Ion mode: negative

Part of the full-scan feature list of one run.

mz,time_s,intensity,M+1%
743.264,625,2.4e4,57
715.719,625,2.3e4,-
743.135,625,2.1e4,-
793.345,625,2.1e4,-
744.486,625,2.1e4,42
792.894,625,1.5e4,-
744.060,625,1.5e4,136
743.107,625,1.5e4,-
744.225,625,1.4e4,-
744.968,625,1.2e4,-
745.097,625,1.1e4,-
743.736,626,3.2e4,-
773.481,626,2.0e4,129
848.597,628,2.1e5,55
773.581,628,1.7e5,-
772.649,628,1.2e5,60
772.742,628,9.2e4,37
772.776,628,3.6e4,70
773.287,628,3.0e4,-
462.300,628,2.3e4,-
773.320,628,2.2e4,-
773.254,628,2.2e4,-
773.189,628,2.1e4,-
773.872,628,2.1e4,-
773.222,628,2.1e4,-
773.158,628,1.9e4,-
773.090,628,1.8e4,-
774.456,628,1.8e4,-
774.425,628,1.7e4,-
773.969,628,1.7e4,-
773.124,628,1.7e4,-
745.033,628,1.1e4,-
722.685,629,2.0e5,-
698.517,629,1.9e5,52
722.592,629,1.9e5,33
752.529,629,1.3e5,46
722.628,629,8.9e4,-
782.575,629,5.9e4,50
727.543,629,5.7e4,-
728.534,629,3.9e4,46
832.602,629,3.2e4,54
744.704,629,2.6e4,62
638.522,629,2.3e4,-
796.554,629,2.1e4,-
872.459,629,1.3e4,-
744.832,629,1.3e4,74
786.534,629,1.2e4,-
749.425,629,1.2e4,-
772.998,629,1.1e4,-
745.455,629,1.1e4,-
818.775,631,2.2e5,13
818.676,631,1.6e5,45
748.577,631,1.2e5,36
818.715,631,8.4e4,69
748.607,631,7.5e4,45
834.534,631,7.2e4,61
744.638,631,6.7e4,43
748.643,631,6.2e4,50
744.672,631,5.6e4,43
841.581,631,5.4e4,-
822.561,631,4.8e4,-
818.812,631,4.0e4,51
748.705,631,3.3e4,39
759.523,631,2.6e4,-
808.591,631,2.3e4,-
744.735,631,2.3e4,49
748.736,631,2.1e4,-
819.339,631,2.0e4,97
801.568,631,1.9e4,-
819.406,631,1.9e4,190
819.437,631,1.9e4,81
768.604,631,1.8e4,-
814.646,631,1.8e4,-
744.768,631,1.7e4,63
683.506,631,1.7e4,-
818.980,631,1.6e4,114
819.502,631,1.6e4,-
819.272,631,1.6e4,-
798.567,631,1.5e4,-
820.546,631,1.4e4,-
819.913,631,1.4e4,-
815.635,631,1.3e4,-
916.616,631,1.3e4,-
915.597,631,1.3e4,-
819.206,631,1.3e4,185
744.800,631,1.3e4,69
820.109,631,1.1e4,-
877.610,633,6.2e4,-
867.602,633,5.6e4,-
853.577,633,1.4e4,-
562.523,634,1.2e5,38
900.629,634,5.8e4,55
622.545,634,4.3e4,45
880.179,636,1.2e5,55
881.767,636,6.7e4,-
882.454,636,2.5e4,99
879.379,638,2.1e5,51
880.024,638,1.9e5,76
879.310,638,1.7e5,58
879.343,638,1.6e5,68
